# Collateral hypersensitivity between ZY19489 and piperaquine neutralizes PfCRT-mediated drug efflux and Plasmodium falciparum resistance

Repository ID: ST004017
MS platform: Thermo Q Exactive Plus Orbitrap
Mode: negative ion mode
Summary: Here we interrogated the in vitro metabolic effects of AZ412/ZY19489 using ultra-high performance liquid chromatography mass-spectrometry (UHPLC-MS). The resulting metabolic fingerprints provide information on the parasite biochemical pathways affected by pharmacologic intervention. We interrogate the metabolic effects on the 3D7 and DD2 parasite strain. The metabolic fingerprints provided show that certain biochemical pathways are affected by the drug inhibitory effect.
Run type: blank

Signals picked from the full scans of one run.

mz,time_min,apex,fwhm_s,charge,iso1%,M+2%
157.124,4.86,3.3e6,4,-,-,-
157.124,4.90,3.6e6,4,-,-,-
87.045,4.90,2.8e6,4,-,-,-
157.123,5.18,3.7e6,4,-,-,-
157.124,5.21,3.7e6,3,-,-,-
157.124,5.39,3.5e6,4,-,-,-
157.124,5.50,3.9e6,8,-,-,-
171.103,5.75,1.2e6,554,-,-,-
157.124,5.77,3.7e6,5,-,-,-
255.233,5.77,9.8e5,420,-,-,-
157.123,5.86,3.9e6,4,-,-,-
157.124,5.94,3.7e6,8,-,-,-
157.124,6.00,3.6e6,5,-,-,-
87.045,6.08,2.4e6,4,-,-,-
87.045,6.16,2.6e6,14,-,-,-
87.045,6.28,2.3e6,3,-,-,-
157.124,6.30,3.5e6,14,-,-,-
87.045,6.39,2.3e6,4,-,-,-
157.124,6.45,3.4e6,18,-,-,-
87.045,6.45,2.2e6,4,-,-,-
116.929,6.70,6.2e5,380,-,-,-
157.124,6.72,3.1e6,10,-,-,-
157.124,6.78,2.6e6,3,-,-,-
87.045,6.81,1.8e6,11,-,-,-
141.017,6.83,1.5e6,14,-,-,-
141.017,7.04,1.6e6,3,-,-,-
87.045,7.06,1.8e6,19,-,-,-
157.124,7.08,2.4e6,3,-,-,-
157.124,7.11,2.7e6,3,-,-,-
157.124,7.18,2.7e6,5,-,-,-
141.017,7.20,2.0e6,3,-,-,-
87.045,7.20,1.4e6,4,-,-,-
141.017,7.29,2.1e6,11,-,-,-
157.124,7.30,2.7e6,14,-,-,-
87.045,7.36,1.6e6,4,-,-,-
155.002,7.43,6.1e5,75,1,2,4
141.017,7.45,2.2e6,3,-,-,-
141.017,7.47,2.4e6,10,-,-,-
87.045,7.47,1.3e6,4,-,-,-
217.003,7.47,1.1e6,46,-,-,-
157.124,7.49,2.3e6,6,-,-,-
141.017,7.54,2.2e6,7,-,-,-
157.124,7.59,2.6e6,10,-,-,-
87.045,7.61,2.1e6,10,-,-,-
87.045,7.65,2.0e6,4,-,-,-
141.017,7.67,2.9e6,5,-,-,-
89.024,7.70,1.0e6,12,-,-,-
141.017,7.73,3.1e6,9,-,-,-
87.045,7.84,2.2e6,6,-,-,-
159.103,7.86,1.7e6,450,-,-,-
89.024,7.92,1.3e6,9,-,-,-
199.038,8.02,1.2e6,6,1,6,-
141.017,8.04,3.2e6,4,-,-,-
141.017,8.06,3.3e6,3,-,-,-
157.124,8.06,2.6e6,23,-,-,-
87.045,8.06,2.2e6,3,-,-,-
103.040,8.07,7.4e5,114,-,-,-
87.045,8.11,2.4e6,6,-,-,-
159.103,8.11,1.7e6,83,-,-,-
157.087,8.11,9.0e5,561,-,-,-
155.072,8.11,7.8e5,560,-,-,-
141.017,8.12,3.5e6,6,-,-,-
121.030,8.12,1.3e6,219,-,-,-
87.045,8.28,2.4e6,8,-,-,-
141.017,8.29,3.5e6,9,-,-,-
157.124,8.32,2.9e6,16,-,-,-
87.045,8.37,2.8e6,11,-,-,-
89.024,8.38,1.0e6,41,-,-,-
141.017,8.46,3.3e6,2,-,-,-
157.124,8.46,2.7e6,2,-,-,-
87.045,8.49,2.7e6,7,-,-,-
87.045,8.59,2.5e6,2,-,-,-
157.124,8.60,2.9e6,11,-,-,-
87.045,8.65,2.9e6,12,-,-,-
157.124,8.66,2.9e6,8,-,-,-
141.017,8.77,3.6e6,12,-,-,-
157.124,8.79,3.0e6,6,-,-,-
141.017,8.80,3.5e6,2,-,-,-
141.017,8.86,3.5e6,7,-,-,-
157.124,8.93,2.7e6,4,-,-,-
141.017,8.96,3.5e6,10,-,-,-
157.124,9.00,2.9e6,4,-,-,-
87.045,9.04,2.4e6,4,-,-,-
157.124,9.08,2.7e6,5,-,-,-
157.124,9.12,2.9e6,3,-,-,-
157.124,9.17,2.9e6,6,-,-,-
87.045,9.23,2.8e6,3,-,-,-
141.017,9.35,3.5e6,14,-,-,-
157.124,9.35,3.3e6,7,-,-,-
87.045,9.35,3.1e6,6,-,-,-
159.103,9.35,1.6e6,13,-,-,-
217.003,9.35,5.9e5,108,-,-,-
157.124,9.41,2.9e6,10,-,-,-
87.045,9.41,2.7e6,4,-,-,-
141.017,9.52,3.1e6,8,-,-,-
159.103,9.60,8.6e5,11,-,-,-
171.103,9.65,6.0e5,10,-,-,-
171.103,9.71,6.2e5,5,-,-,-
141.017,9.83,1.6e6,15,-,-,-
159.103,9.95,8.8e5,13,-,-,-
157.124,9.97,2.1e6,3,-,-,-
171.103,10.03,6.6e5,21,-,-,-
141.017,10.08,1.5e6,9,-,-,-
159.103,10.15,9.4e5,5,-,-,-
171.103,10.15,6.6e5,3,-,-,-
159.103,10.23,9.4e5,3,-,-,-
171.103,10.23,6.4e5,4,-,-,-
141.017,10.26,1.5e6,10,-,-,-
171.103,10.28,6.3e5,3,-,-,-
141.017,10.32,1.5e6,9,-,-,-
171.103,10.33,6.4e5,6,-,-,-
214.182,10.38,6.9e5,8,-,-,-
141.017,10.48,1.6e6,8,-,-,-
145.051,10.57,7.2e5,8,1,7,-
214.182,10.58,8.5e5,12,-,-,-
171.103,10.58,6.9e5,12,-,-,-
157.124,10.60,2.1e6,105,-,-,-
141.017,10.63,1.6e6,12,-,-,-
214.182,10.65,8.8e5,4,-,-,-
171.103,10.67,6.9e5,13,-,-,-
141.017,10.70,1.4e6,3,-,-,-
214.182,10.75,9.4e5,7,-,-,-
159.103,10.78,1.1e6,25,-,-,-
141.017,10.81,1.6e6,6,-,-,-
141.017,10.84,1.5e6,3,-,-,-
214.182,10.90,1.0e6,7,1,14,-
171.103,10.95,7.0e5,12,-,-,-
141.017,10.96,1.6e6,7,-,-,-
159.103,10.96,1.1e6,12,-,-,-
159.103,11.05,1.1e6,3,-,-,-
171.103,11.05,6.7e5,3,-,-,-
141.017,11.13,1.7e6,6,-,-,-
171.103,11.16,6.7e5,6,-,-,-
141.017,11.18,1.6e6,5,-,-,-
141.017,11.32,1.7e6,4,-,-,-
159.103,11.33,1.1e6,20,-,-,-
214.182,11.33,7.0e5,17,-,-,-
171.103,11.33,6.8e5,14,-,-,-
141.017,11.35,1.7e6,7,-,-,-
214.182,11.43,8.0e5,5,-,-,-
171.103,11.43,6.7e5,3,-,-,-
141.017,11.45,1.6e6,5,-,-,-
171.103,11.46,6.7e5,5,-,-,-
141.017,11.47,1.7e6,10,-,-,-
159.103,11.53,1.1e6,8,-,-,-
214.182,11.53,9.3e5,6,-,-,-
159.103,11.58,1.1e6,21,-,-,-
214.182,11.58,9.5e5,4,-,-,-
141.017,11.61,1.9e6,11,-,-,-
202.988,11.65,7.5e5,4,1,6,1
217.004,11.68,3.1e6,23,1,7,1
141.017,11.72,1.6e6,4,-,-,-
157.124,11.81,1.6e6,7,-,-,-
141.017,11.81,1.4e6,5,-,-,-
171.103,11.81,6.1e5,5,-,-,-
117.020,11.83,1.1e6,7,1,4,-
171.103,11.87,6.1e5,3,-,-,-
141.017,11.92,1.5e6,4,-,-,-
159.067,11.99,1.2e6,3,1,8,-
214.182,12.00,5.9e5,6,-,-,-
157.124,12.01,1.6e6,3,-,-,-
141.017,12.03,1.7e6,10,-,-,-
157.124,12.07,1.6e6,5,-,-,-
159.103,12.13,1.0e6,16,-,-,-
233.104,12.14,8.9e5,53,1,11,-
141.017,12.20,1.7e6,12,-,-,-
157.124,12.20,1.7e6,9,-,-,-
157.124,12.27,1.7e6,8,-,-,-
171.103,12.27,7.0e5,10,-,-,-
141.017,12.36,1.6e6,3,-,-,-
141.017,12.39,1.6e6,5,-,-,-
157.124,12.39,1.6e6,5,-,-,-
171.103,12.39,6.7e5,7,-,-,-
157.124,12.68,1.5e6,8,-,-,-
218.140,12.71,1.1e6,162,-,-,-
157.087,12.71,7.1e5,138,-,-,-
159.103,12.72,1.5e6,39,-,-,-
171.103,12.72,7.9e5,7,-,-,-
131.035,12.74,7.8e5,8,1,6,-
159.103,12.86,1.3e6,11,-,-,-
171.103,12.86,7.1e5,10,-,-,-
157.124,12.87,1.5e6,6,-,-,-
191.093,12.95,8.0e5,5,-,-,-
157.124,12.97,1.5e6,5,-,-,-
141.017,13.02,1.8e6,4,-,-,-
157.124,13.02,1.5e6,4,-,-,-
159.103,13.02,1.3e6,14,-,-,-
171.103,13.02,7.2e5,6,-,-,-
157.087,13.02,6.5e5,15,-,-,-
191.093,13.06,1.3e6,6,-,-,-
214.182,13.06,6.4e5,53,-,-,-
214.182,13.12,6.8e5,4,-,-,-
141.017,13.15,1.8e6,10,-,-,-
157.124,13.15,1.4e6,5,-,-,-
171.103,13.16,6.7e5,5,-,-,-
214.182,13.21,7.3e5,5,-,-,-
159.103,13.26,1.2e6,8,-,-,-
157.124,13.27,1.4e6,17,-,-,-
171.103,13.27,6.9e5,8,-,-,-
214.182,13.32,8.1e5,8,-,-,-
214.182,13.40,8.4e5,11,-,-,-
171.103,13.40,7.2e5,13,-,-,-
217.004,13.41,8.6e5,22,-,-,-
141.017,13.42,1.5e6,3,-,-,-
174.957,13.44,6.1e5,7,-,-,-
145.087,13.48,7.1e5,42,-,-,-
145.051,13.56,1.4e6,3,-,-,-
174.957,13.56,8.1e5,6,-,-,-
141.017,13.58,1.6e6,3,-,-,-
129.020,13.61,7.4e5,6,1,7,-
157.124,13.64,1.4e6,10,-,-,-
174.957,13.64,1.0e6,5,-,-,-
217.004,13.67,8.2e5,9,-,-,-
171.103,13.67,7.3e5,60,-,-,-
174.957,13.70,1.3e6,3,-,-,-
191.093,13.74,3.2e6,10,1,9,1
174.957,13.80,2.3e6,6,-,-,-
157.087,13.82,6.6e5,46,-,-,-
156.946,13.92,2.0e6,2,-,-,-
191.093,13.92,7.6e5,19,-,-,-
174.957,13.94,7.0e7,2,-,-,-
174.953,13.97,8.0e5,5,-,-,-
274.883,13.97,5.9e5,12,-,-,-
374.880,13.98,2.3e6,9,1,2,3
200.953,13.98,1.7e6,4,-,-,-
175.960,13.98,1.2e6,12,-,-,-
550.844,13.98,1.0e6,7,1,5,4
726.809,13.99,7.1e5,7,1,7,-
174.957,14.00,1.1e8,7,1,0,1
350.922,14.00,5.7e7,10,1,3,2
526.886,14.00,2.6e7,8,1,4,4
156.946,14.00,1.4e7,5,1,1,1
702.851,14.00,7.0e6,7,1,6,4
358.907,14.00,2.5e6,9,1,2,3
878.815,14.00,1.1e6,7,1,10,5
534.871,14.00,9.2e5,11,1,4,-
790.833,14.00,8.0e5,7,1,13,-
200.953,14.02,1.7e6,3,-,-,-
174.954,14.05,1.7e6,3,-,-,-
403.833,14.09,7.8e5,27,1,3,3
214.182,14.17,1.0e6,6,-,-,-
156.946,14.18,5.5e6,7,-,-,-
372.904,14.18,5.9e5,48,-,-,-
214.182,14.23,1.3e6,4,-,-,-
194.928,14.23,7.3e5,2,-,-,-
272.925,14.26,1.6e6,8,-,-,-
115.040,14.26,6.2e5,10,1,6,-
194.928,14.27,1.1e6,4,-,-,-
173.083,14.27,9.3e5,7,-,-,-
156.946,14.29,4.3e6,5,-,-,-
155.072,14.29,2.6e6,4,-,-,-
214.182,14.29,1.3e6,4,1,13,-
155.072,14.34,3.9e6,4,-,-,-
173.083,14.34,1.3e6,3,-,-,-
165.020,14.35,1.2e6,6,1,9,-
157.087,14.35,8.6e5,24,-,-,-
155.072,14.38,4.9e6,18,1,8,1
159.103,14.38,1.3e6,62,-,-,-
111.082,14.38,1.1e6,10,1,9,-
131.072,14.38,8.0e5,7,1,9,-
173.083,14.39,1.6e6,10,1,9,-
159.103,14.41,1.2e6,3,-,-,-
218.140,14.42,8.2e5,5,-,-,-
141.017,14.45,8.4e5,16,-,-,-
156.946,14.46,2.2e6,10,-,-,-
175.098,14.46,8.1e5,2,-,-,-
157.087,14.46,7.8e5,11,-,-,-
175.098,14.49,2.1e6,2,-,-,-
145.087,14.50,1.9e6,3,-,-,-
175.098,14.52,2.4e6,5,1,8,1
143.035,14.55,1.3e6,2,-,-,-
143.035,14.57,5.1e6,2,-,-,-
145.087,14.58,5.2e6,6,1,8,1
174.957,14.60,1.5e7,4,-,-,-
157.087,14.60,7.7e5,3,-,-,-
143.035,14.61,7.7e6,5,1,7,1
174.957,14.67,1.3e7,4,-,-,-
218.140,14.72,7.7e5,15,-,-,-
171.103,14.72,6.9e5,15,-,-,-
159.103,14.73,1.3e6,23,-,-,-
268.120,14.74,6.0e5,7,1,13,-
156.946,14.78,1.3e6,4,-,-,-
218.140,14.85,7.6e5,43,-,-,-
156.946,14.86,1.3e6,11,-,-,-
232.156,14.87,5.8e5,20,1,14,-
357.157,14.91,9.7e6,6,1,19,2
297.135,14.91,4.7e6,6,1,16,1
343.141,14.91,1.4e6,6,1,18,2
174.957,14.92,1.1e7,2,-,-,-
174.957,14.96,9.8e6,2,-,-,-
174.957,15.00,9.9e6,3,-,-,-
171.067,15.00,1.7e6,6,1,9,-
157.087,15.01,8.7e5,24,-,-,-
159.103,15.02,1.8e6,13,-,-,-
174.957,15.05,1.1e7,3,-,-,-
141.017,15.05,1.1e6,59,-,-,-
357.157,15.06,1.5e7,6,1,19,2
159.103,15.06,7.1e6,2,-,-,-
297.135,15.06,6.3e6,6,1,16,1
343.141,15.06,2.0e6,6,1,18,2
157.124,15.06,1.1e6,17,-,-,-
333.112,15.06,6.6e5,6,1,18,31
157.087,15.07,2.6e6,4,-,-,-
203.110,15.10,1.4e6,3,-,-,-
159.103,15.11,3.1e7,3,1,9,-
159.103,15.14,3.8e7,6,1,9,1
157.088,15.14,5.0e6,9,1,9,2
203.110,15.14,2.0e6,3,1,9,13
265.128,15.14,1.1e6,9,1,9,-
272.117,15.14,6.5e5,9,1,10,13
247.117,15.14,6.3e5,9,1,9,29
273.114,15.15,9.1e5,9,1,9,8
319.213,15.15,7.9e5,5,1,18,-
327.199,15.15,6.4e5,5,1,19,-
165.020,15.17,1.5e6,6,1,9,-
155.072,15.18,2.6e6,11,-,-,-
288.182,15.25,2.1e6,14,1,16,-
156.103,15.25,6.2e5,41,-,-,-
145.087,15.27,8.0e6,6,1,8,1
156.947,15.28,1.4e6,18,-,-,-
443.230,15.28,1.2e6,5,1,22,4
357.156,15.29,5.6e7,6,1,19,3
297.135,15.29,1.7e7,6,1,16,1
174.957,15.29,1.1e7,11,-,-,-
333.112,15.29,2.3e6,6,1,16,33
457.246,15.29,1.1e6,6,1,22,5
144.067,15.29,9.5e5,3,-,-,-
481.085,15.29,6.4e5,6,1,20,-
343.141,15.30,5.6e6,7,1,18,2
442.209,15.32,7.2e5,5,1,22,-
144.067,15.33,1.5e6,5,1,7,-
173.082,15.33,1.5e6,6,1,9,-
145.087,15.34,6.4e6,8,-,-,-
156.946,15.35,1.1e6,4,-,-,-
157.124,15.36,1.0e6,3,-,-,-
171.103,15.36,7.1e5,41,-,-,-
175.098,15.39,1.2e6,2,-,-,-
155.072,15.42,1.3e6,10,-,-,-
157.124,15.42,1.0e6,8,-,-,-
217.072,15.42,6.1e5,6,1,11,-
175.098,15.44,2.4e6,5,1,9,-
170.083,15.46,2.4e6,5,1,9,-
156.946,15.47,1.2e6,7,-,-,-
174.957,15.48,9.7e6,4,-,-,-
171.067,15.48,5.6e6,3,-,-,-
357.156,15.50,2.7e7,8,1,19,2
343.141,15.50,4.3e6,8,1,17,1
333.112,15.50,2.1e6,9,1,19,30
297.135,15.51,2.9e7,9,1,17,1
603.263,15.54,9.3e5,7,1,34,7
505.990,15.61,1.5e6,7,1,10,3
373.152,15.82,6.3e5,7,1,18,2
313.130,15.82,5.9e5,7,1,16,1
297.135,16.10,8.3e6,7,1,16,1
357.156,16.10,7.8e6,7,1,20,3
343.141,16.10,1.2e6,7,1,18,1
286.240,16.10,8.8e5,19,1,17,2
265.128,16.50,7.4e5,9,1,9,2
286.240,16.60,6.7e5,9,1,16,-
318.155,16.92,9.1e5,9,1,12,2
286.240,17.18,1.3e6,10,1,17,1
406.280,17.21,1.3e6,7,1,17,2
405.284,17.21,6.1e5,7,-,-,-
300.255,17.22,7.1e6,8,1,19,1
288.182,17.31,4.5e6,10,1,16,1
274.167,17.31,6.5e5,10,1,14,-
284.188,17.36,6.5e5,8,1,15,-
270.245,17.37,3.0e6,14,1,17,1
272.187,17.48,2.0e6,8,1,15,1
399.324,17.52,9.0e5,10,1,25,3
318.155,17.64,1.3e6,7,1,12,2
317.158,17.64,6.3e5,7,1,8,24
353.282,17.68,1.0e6,8,1,22,2
270.245,17.72,3.2e6,3,-,-,-
275.027,17.75,4.4e6,6,1,11,36
271.248,17.75,5.9e5,7,1,7,-
274.203,17.77,9.2e5,8,1,15,-
254.141,17.78,4.2e6,6,1,14,1
288.182,17.80,2.1e6,7,1,16,1
264.198,17.81,2.2e6,5,1,18,1
284.187,17.82,6.8e5,7,1,16,-
469.293,17.85,1.7e6,5,1,24,3
308.149,17.86,8.3e5,6,1,16,-
453.298,17.87,2.5e7,4,1,27,4
475.280,17.88,1.7e6,6,1,27,3
322.134,17.88,6.3e5,8,1,14,4
332.171,17.89,7.1e6,10,1,13,2
331.174,17.89,3.6e6,10,-,-,-
455.314,17.89,7.3e5,7,1,28,4
300.255,17.90,3.8e6,7,1,18,1
353.282,17.95,6.8e5,7,1,21,-
499.304,17.98,7.2e5,6,1,29,4
340.214,17.99,2.3e6,8,1,19,2
272.151,18.00,1.0e6,6,1,15,-
308.128,18.00,8.4e5,6,1,13,30
282.208,18.07,1.1e6,6,1,16,1
270.136,18.10,1.5e6,6,1,14,-
355.177,18.10,1.0e6,6,1,20,-
292.177,18.11,8.3e5,8,1,15,-
406.280,18.13,1.1e6,6,1,19,2
